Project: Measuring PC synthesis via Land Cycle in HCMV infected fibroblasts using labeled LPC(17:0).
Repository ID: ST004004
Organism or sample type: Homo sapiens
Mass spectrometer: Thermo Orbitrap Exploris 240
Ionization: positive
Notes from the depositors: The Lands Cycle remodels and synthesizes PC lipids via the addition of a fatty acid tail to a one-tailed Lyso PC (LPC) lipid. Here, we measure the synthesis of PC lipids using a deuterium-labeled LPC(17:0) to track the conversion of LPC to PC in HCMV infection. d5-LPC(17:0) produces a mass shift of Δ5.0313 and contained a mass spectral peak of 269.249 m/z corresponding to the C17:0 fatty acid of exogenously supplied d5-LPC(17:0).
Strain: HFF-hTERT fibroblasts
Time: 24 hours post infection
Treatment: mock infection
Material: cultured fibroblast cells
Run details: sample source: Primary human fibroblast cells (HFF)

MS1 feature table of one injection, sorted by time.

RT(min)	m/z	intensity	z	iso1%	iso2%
8.97	876.7037	5.4e4	-	-	-
8.98	664.5873	2.5e5	1	42	-
8.98	669.5426	2.2e5	1	50	-
8.98	850.7098	2.1e5	1	40	-
8.98	646.6109	1.7e5	1	48	-
8.98	748.6806	1.2e5	1	46	-
8.98	339.2892	1.1e5	-	-	-
8.98	861.7096	8.0e4	-	-	-
8.98	661.5166	6.6e4	-	-	-
9.00	645.5425	5.7e5	1	46	-
9.00	724.6810	3.7e5	1	50	11
9.00	656.6337	1.7e5	1	56	-
9.00	665.5690	1.4e5	-	-	-
9.00	856.6781	1.4e5	-	-	-
9.00	696.6258	1.2e5	-	-	-
9.00	668.6549	1.1e5	-	-	-
9.00	536.5401	1.0e5	-	-	-
9.00	710.6652	5.7e4	-	-	-
9.00	776.5579	5.6e4	-	-	-
9.01	605.5502	3.8e5	1	38	-
9.01	674.6441	1.9e5	1	48	37
9.01	691.5268	1.6e5	1	41	-
9.01	876.7639	8.7e4	1	60	-
9.01	744.5899	7.8e4	-	-	-
9.01	724.5267	7.7e4	-	-	-
9.01	653.5712	6.7e4	-	-	-
9.01	743.5404	4.7e4	-	-	-
9.01	682.6342	4.7e4	-	-	-
9.03	632.6339	4.3e5	1	39	-
9.03	792.6704	1.9e5	1	59	-
9.03	668.5823	1.5e5	1	38	-
9.03	752.6757	1.4e5	1	65	-
9.03	894.6937	1.0e5	1	52	-
9.03	932.6700	9.5e4	1	62	-
9.03	642.6030	4.9e4	-	-	-
9.04	509.4564	3.7e5	1	39	-
9.04	817.7164	3.5e5	1	69	20
9.04	672.6261	3.3e5	1	45	-
9.04	751.7645	1.7e5	1	60	-
9.04	654.6155	6.4e4	-	-	-
9.04	902.7194	5.5e4	-	-	-
9.05	772.2730	5.0e5	1	58	39
9.05	737.7490	3.0e5	1	49	-
9.05	752.5580	1.4e5	1	72	-
9.05	763.7450	1.1e5	1	41	-
9.05	777.7604	8.3e4	-	-	-
9.05	840.7272	7.5e4	-	-	-
9.05	839.6982	7.4e4	1	78	-
9.05	810.6811	6.8e4	-	-	-
9.07	708.6285	9.8e4	-	-	-
9.07	607.5660	8.9e4	-	-	-
9.07	862.7107	8.9e4	-	-	-
9.07	803.6715	5.9e4	-	-	-
9.07	948.7021	4.9e4	-	-	-
9.08	647.5591	6.5e4	1	50	-
9.08	786.6364	6.0e4	1	78	-
9.08	702.5434	5.1e4	-	-	-
9.08	926.7190	5.1e4	-	-	-
9.08	750.5427	4.9e4	-	-	-
9.11	662.6444	5.8e5	1	55	-
9.11	670.6706	3.1e5	1	51	-
9.11	313.2736	2.0e5	-	-	-
9.11	763.7644	1.5e5	1	58	-
9.11	678.6027	7.1e4	-	-	-
9.11	638.5735	6.6e4	-	-	-
9.11	677.5491	5.1e4	-	-	-
9.11	429.0887	5.0e4	-	-	-
9.12	593.5502	5.4e5	1	45	9
9.12	712.6810	5.4e5	1	50	10
9.12	327.2892	1.5e5	-	-	-
9.12	844.6785	1.4e5	-	-	-
9.12	698.6648	1.0e5	-	-	-
9.12	649.5166	8.9e4	-	-	-
9.12	666.6031	8.7e4	1	67	-
9.12	812.6522	7.7e4	1	55	-
9.12	670.6336	7.3e4	-	-	-
9.12	671.5585	6.3e4	-	-	-
9.12	716.5587	6.1e4	-	-	-
9.12	750.6965	4.5e4	-	-	-
9.14	802.6679	9.4e4	-	-	-
9.14	855.7302	4.7e4	-	-	-
9.15	684.6273	4.3e5	1	43	-
9.15	768.7223	6.0e4	-	-	-
9.15	548.5402	5.9e4	-	-	-
9.15	912.7844	4.6e4	-	-	-
9.16	649.5917	2.7e5	1	47	-
9.16	689.5841	7.5e4	-	-	-
9.18	631.6132	9.0e4	-	-	-
9.19	906.2580	5.6e5	1	75	58
9.19	845.6815	8.4e4	-	-	-
9.20	660.6265	2.5e5	1	40	-
9.20	620.6341	1.4e5	1	45	-
9.20	739.7649	1.1e5	1	64	-
9.20	654.6030	7.4e4	-	-	-
9.20	946.6860	6.4e4	-	-	-
9.20	724.5269	5.2e4	-	-	-
9.20	659.5585	5.0e4	-	-	-
9.23	852.6443	1.0e5	1	60	-
9.23	874.6260	6.3e4	-	-	-
9.23	679.5844	5.4e4	-	-	-
9.23	738.6965	4.9e4	-	-	-
9.24	830.6628	2.6e5	1	61	19
9.24	853.6863	6.9e4	-	-	-
9.27	688.5999	1.7e5	1	48	-
9.27	614.6231	1.6e5	1	47	-
9.27	686.6418	1.2e5	1	60	-
9.27	765.7799	7.1e4	-	-	-
9.27	690.6560	6.6e4	-	-	-
9.29	676.6401	4.2e5	1	41	-
9.29	777.7603	3.8e5	1	71	18
9.29	737.7489	2.5e5	1	56	-
9.29	870.6935	2.3e5	1	66	-
9.29	776.7640	1.3e5	-	-	-
9.29	694.6815	1.1e5	-	-	-
9.29	709.7176	7.9e4	-	-	-
9.29	763.7447	7.7e4	-	-	-
9.29	828.6848	7.6e4	-	-	-
9.29	791.7758	7.4e4	-	-	-
9.29	740.6134	7.3e4	-	-	-
9.29	768.6706	6.2e4	-	-	-
9.29	675.6451	5.9e4	-	-	-
9.29	795.7707	5.8e4	-	-	-
9.29	750.5431	5.6e4	-	-	-
9.30	679.4303	3.1e5	1	41	-
9.30	780.5505	2.1e5	1	45	-
9.30	831.7317	9.1e4	1	65	-
9.30	701.4116	4.8e4	-	-	-
9.33	658.6493	5.1e5	1	62	-
9.33	605.5479	3.9e5	1	39	-
9.33	698.6417	3.3e5	1	47	12
9.34	565.5553	3.7e5	1	44	-
9.34	583.5658	2.7e5	1	46	-
9.34	777.7793	1.5e5	1	54	-
9.34	684.6857	1.4e5	-	-	-
9.34	743.5402	1.3e5	1	36	-
9.34	653.5710	1.1e5	1	47	-
9.34	878.6985	1.0e5	1	61	-
9.34	327.2892	9.2e4	-	-	-
9.34	844.7337	6.5e4	-	-	-
9.34	718.5301	5.6e4	-	-	-
9.34	760.5299	5.3e4	-	-	-
9.34	733.5117	5.2e4	-	-	-
9.34	829.6879	4.9e4	-	-	-
9.34	550.2173	4.7e4	-	-	-
9.35	691.5267	3.5e5	1	38	-
9.35	752.6755	2.2e5	1	54	-
9.35	697.6077	2.0e5	1	44	-
9.35	896.7093	8.2e4	-	-	-
9.35	546.3594	5.7e4	-	-	-
9.35	282.2791	4.6e4	-	-	-
9.37	209.1172	4.5e5	-	-	-
9.37	1300.1229	2.5e5	1	88	-
9.37	620.5609	1.3e5	-	-	-
9.37	852.6829	1.0e5	-	-	-
9.37	769.7065	9.3e4	-	-	-
9.37	735.5718	8.0e4	-	-	-
9.37	872.6999	6.0e4	-	-	-
9.37	856.7220	5.2e4	-	-	-
9.38	715.5451	5.0e5	1	47	-
9.38	698.6647	3.6e5	1	51	-
9.38	770.7024	3.4e5	1	56	-
9.38	724.6807	2.9e5	1	51	-
9.38	669.6135	2.6e5	-	-	-
9.38	686.6089	2.5e5	1	37	-
9.38	625.5763	2.4e5	1	51	-
9.38	705.5165	2.4e5	1	41	26
9.38	783.5323	2.2e5	1	44	-
9.38	1267.1728	2.1e5	1	82	-
9.38	656.6182	1.9e5	1	35	-
9.38	691.5642	1.8e5	-	-	-
9.38	1037.8342	1.6e5	1	73	-
9.38	732.5357	1.6e5	1	48	-
9.38	784.7181	1.5e5	1	49	-
9.38	709.5283	8.6e4	-	-	-
9.38	537.4876	7.1e4	-	-	-
9.38	713.5465	6.7e4	-	-	-
9.38	665.3081	4.9e4	-	-	-
9.38	808.6655	4.9e4	-	-	-
9.40	843.7305	1.0e5	-	-	-
9.40	858.6933	7.4e4	1	71	50
9.40	832.7015	7.2e4	-	-	-
9.40	733.5560	7.0e4	-	-	-
9.40	863.7247	6.4e4	1	74	-
9.40	753.6157	5.2e4	-	-	-
9.40	884.7093	5.1e4	-	-	-
9.41	794.6858	1.0e5	-	-	-
9.41	928.7583	8.1e4	1	66	-
9.41	897.7121	5.4e4	-	-	-
9.41	812.6154	5.1e4	-	-	-
9.41	626.2330	4.8e4	-	-	-
9.42	846.2912	3.8e5	1	69	40
9.42	634.6495	2.8e5	1	51	-
9.44	674.6416	3.0e5	1	52	-
9.44	753.7800	1.5e5	1	54	-
9.44	668.6183	5.4e4	-	-	-
9.45	736.6597	7.4e4	-	-	-
9.45	751.6001	5.6e4	-	-	-
9.45	822.6718	4.7e4	-	-	-
9.49	696.6132	1.4e5	1	38	-
9.49	678.6756	9.9e4	1	70	-
